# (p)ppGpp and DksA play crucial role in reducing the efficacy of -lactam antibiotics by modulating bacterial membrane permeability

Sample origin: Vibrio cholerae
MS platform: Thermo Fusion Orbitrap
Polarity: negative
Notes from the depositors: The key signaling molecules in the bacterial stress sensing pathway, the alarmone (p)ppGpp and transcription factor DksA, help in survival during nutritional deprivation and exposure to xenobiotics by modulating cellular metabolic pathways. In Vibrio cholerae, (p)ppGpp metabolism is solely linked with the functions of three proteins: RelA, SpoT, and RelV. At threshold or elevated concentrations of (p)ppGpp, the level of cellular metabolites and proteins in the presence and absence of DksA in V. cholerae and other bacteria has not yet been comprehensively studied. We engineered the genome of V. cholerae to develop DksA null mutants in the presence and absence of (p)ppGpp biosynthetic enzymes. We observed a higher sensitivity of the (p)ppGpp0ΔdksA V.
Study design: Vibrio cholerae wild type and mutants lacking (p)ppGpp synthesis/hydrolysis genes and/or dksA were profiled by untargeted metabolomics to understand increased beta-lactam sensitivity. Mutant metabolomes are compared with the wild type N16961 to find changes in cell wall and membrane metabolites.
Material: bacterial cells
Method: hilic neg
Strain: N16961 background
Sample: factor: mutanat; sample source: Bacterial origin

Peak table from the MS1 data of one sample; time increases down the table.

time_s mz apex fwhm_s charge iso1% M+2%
124 980.348 1.5e4 30 - - -
124 804.002 1.5e4 34 - - -
124 929.763 1.3e4 27 - - -
124 405.992 1.3e4 30 - - -
124 443.324 1.1e4 18 - - -
124 946.259 1.0e4 34 1 92 -
124 458.996 9.7e3 25 - - -
124 597.495 9.3e3 18 - - -
124 747.005 9.2e3 18 - - -
124 624.662 9.0e3 27 - - -
124 889.011 8.7e3 18 2 138 -
125 127.943 5.5e4 34 - - -
125 407.989 4.9e4 34 - - -
125 978.683 4.5e4 27 1 35 96
125 659.998 3.7e4 28 - - -
125 437.486 2.5e4 28 - - -
125 445.987 2.4e4 21 - - -
125 977.352 2.0e4 27 - - -
125 482.654 1.9e4 25 - - -
125 926.346 1.8e4 37 - - -
125 927.677 1.6e4 32 - - -
125 804.669 1.6e4 23 - - -
125 695.666 1.6e4 21 - - -
125 820.338 1.5e4 34 - - -
125 877.260 1.5e4 23 - - -
125 656.669 1.2e4 39 - - -
125 843.738 1.2e4 44 - - -
125 842.241 1.2e4 36 2 138 -
125 543.493 1.1e4 28 - - -
125 948.746 1.1e4 30 - - -
127 498.991 6.5e4 30 - - -
127 839.505 4.1e4 32 1 62 -
127 766.004 3.2e4 27 - - -
127 677.000 3.0e4 34 - - -
127 660.663 2.9e4 34 - - -
127 731.335 2.7e4 27 - - -
127 383.485 2.5e4 34 - - -
127 435.489 2.5e4 28 - - -
127 678.331 2.5e4 36 - - -
127 942.016 2.4e4 34 2 100 -
127 874.673 2.4e4 30 - - -
127 802.671 2.4e4 36 - - -
127 444.656 2.0e4 39 - - -
127 695.000 1.8e4 18 - - -
127 945.760 1.8e4 25 - - -
127 927.011 1.7e4 34 - - -
127 434.491 1.7e4 27 - - -
127 819.673 1.6e4 32 - - -
127 479.326 1.6e4 25 - - -
127 604.997 1.6e4 23 - - -
127 945.345 1.4e4 28 - - -
127 514.994 1.3e4 27 3 147 -
127 643.661 1.3e4 30 - - -
127 769.332 1.3e4 16 - - -
127 519.987 1.3e4 28 - - -
127 674.337 1.3e4 18 - - -
127 981.679 1.2e4 20 - - -
127 691.339 1.2e4 11 - - -
127 946.677 1.1e4 23 3 267 -
127 700.978 1.1e4 21 - - -
127 596.496 1.1e4 30 - - -
127 876.262 1.0e4 25 - - -
127 570.993 1.0e4 25 - - -
127 917.013 7.6e3 12 - - -
129 838.506 6.3e4 27 2 117 -
129 248.979 4.7e4 30 - - -
129 945.012 4.6e4 36 2 119 -
129 658.666 4.0e4 23 - - -
129 766.670 4.0e4 32 - - -
129 697.330 3.9e4 34 - - -
129 840.669 3.5e4 28 - - -
129 783.672 3.1e4 28 - - -
129 835.011 2.9e4 30 3 181 -
129 500.988 2.9e4 36 - - -
129 834.013 2.8e4 27 - - -
129 640.999 2.7e4 34 - - -
129 782.340 2.7e4 28 - - -
129 640.333 2.5e4 34 - - -
129 803.337 2.5e4 16 - - -
129 641.664 2.4e4 25 - - -
129 874.008 2.3e4 36 - - -
129 657.335 2.3e4 30 - - -
129 381.488 2.2e4 21 - - -
129 838.256 2.2e4 23 - - -
129 800.674 2.2e4 25 - - -
129 732.000 2.1e4 28 - - -
129 332.479 2.0e4 28 - - -
129 768.001 2.0e4 30 - - -
129 787.000 1.9e4 30 - - -
129 875.339 1.9e4 36 - - -
129 841.335 1.8e4 23 - - -
129 837.258 1.8e4 27 - - -
129 623.996 1.8e4 30 - - -
129 930.763 1.7e4 28 1 93 -
129 947.509 1.7e4 27 - - -
129 675.003 1.7e4 37 - - -
129 443.990 1.7e4 30 - - -
129 890.511 1.6e4 32 - - -
129 639.667 1.6e4 25 - - -
129 891.509 1.6e4 30 - - -
129 944.263 1.6e4 32 2 96 -
129 842.986 1.4e4 48 - - -
129 554.657 1.3e4 28 - - -
129 694.335 1.3e4 32 - - -
129 925.014 1.3e4 20 - - -
129 984.008 1.3e4 39 - - -
129 942.682 1.2e4 28 - - -
129 787.666 8.5e3 12 - - -
131 498.325 6.3e4 36 - - -
131 499.656 5.7e4 34 - - -
131 836.509 5.4e4 30 2 156 -
131 979.349 4.6e4 27 - - -
131 692.670 4.3e4 28 1 23 -
131 783.006 3.6e4 32 1 56 109
131 250.977 3.1e4 32 - - -
131 785.669 2.9e4 27 - - -
131 551.994 2.9e4 27 - - -
131 978.017 2.6e4 25 - - -
131 946.509 2.4e4 34 2 123 -
131 678.997 2.4e4 27 - - -
131 801.340 2.2e4 27 - - -
131 516.659 2.2e4 34 3 72 -
131 786.335 2.0e4 36 - - -
131 692.005 1.9e4 37 - - -
131 698.661 1.7e4 37 - - -
131 928.342 1.7e4 20 - - -
131 588.661 1.7e4 27 - - -
131 800.008 1.6e4 28 - - -
131 836.342 1.5e4 36 - - -
131 749.002 1.4e4 30 - - -
131 728.006 1.4e4 30 - - -
131 461.658 1.3e4 32 - - -
131 274.483 1.3e4 25 - - -
131 589.993 1.2e4 9 - - -
131 943.265 1.2e4 14 - - -
131 799.343 9.4e3 30 - - -
131 569.994 7.8e3 12 - - -
131 363.072 7.0e3 18 - - -
133 330.481 6.2e4 28 - - -
133 696.664 6.1e4 32 - - -
133 108.920 5.7e4 30 - - -
133 303.980 5.5e4 30 - - -
133 946.010 4.5e4 30 - - -
133 500.322 4.4e4 34 - - -
133 659.332 3.9e4 34 - - -
133 489.491 3.2e4 25 - - -
133 730.668 2.6e4 23 - - -
133 488.493 2.6e4 27 - - -
133 199.970 2.5e4 32 - - -
133 872.011 2.3e4 30 - - -
133 424.247 2.3e4 18 - - -
133 729.338 2.1e4 32 - - -
133 275.481 2.0e4 34 - - -
133 463.655 1.9e4 34 - - -
133 305.977 1.9e4 30 - - -
133 220.938 1.7e4 30 - - -
133 679.662 1.5e4 21 - - -
133 428.985 1.4e4 30 - - -
133 836.259 1.4e4 36 - - -
133 944.680 1.3e4 30 - - -
133 818.342 1.3e4 28 - - -
133 904.760 1.2e4 23 - - -
133 492.487 1.2e4 25 - - -
133 701.644 1.2e4 48 - - -
133 877.758 1.2e4 32 - - -
133 748.336 1.1e4 27 - - -
133 410.652 1.1e4 27 - - -
133 544.491 1.1e4 30 - - -
133 483.320 1.0e4 28 - - -
133 289.194 7.5e3 12 - - -
134 693.336 5.6e4 34 - - -
134 106.923 5.6e4 30 - - -
134 96.987 5.1e4 30 - - -
134 980.014 5.1e4 27 - - -
134 944.512 4.7e4 34 - - -
134 497.659 4.1e4 32 - - -
134 331.480 4.0e4 28 - - -
134 784.337 3.2e4 27 - - -
134 697.996 3.1e4 28 - - -
134 834.678 3.1e4 32 - - -
134 658.000 3.0e4 30 - - -
134 91.967 2.6e4 34 - - -
134 299.986 2.5e4 34 - - -
134 872.677 2.5e4 32 - - -
134 410.985 2.4e4 23 - - -
134 802.006 2.4e4 28 - - -
134 218.941 2.2e4 32 - - -
134 842.001 2.2e4 36 - - -
134 838.756 2.0e4 23 2 97 -
134 361.075 2.0e4 25 - - -
134 891.010 2.0e4 25 - - -
134 819.007 1.9e4 21 - - -
134 550.663 1.8e4 25 - - -
134 426.988 1.8e4 30 - - -
134 276.480 1.8e4 30 - - -
134 518.656 1.7e4 27 - - -
134 586.664 1.6e4 23 - - -
134 465.985 1.6e4 30 - - -
134 487.494 1.5e4 28 - - -
134 426.323 1.5e4 23 - - -
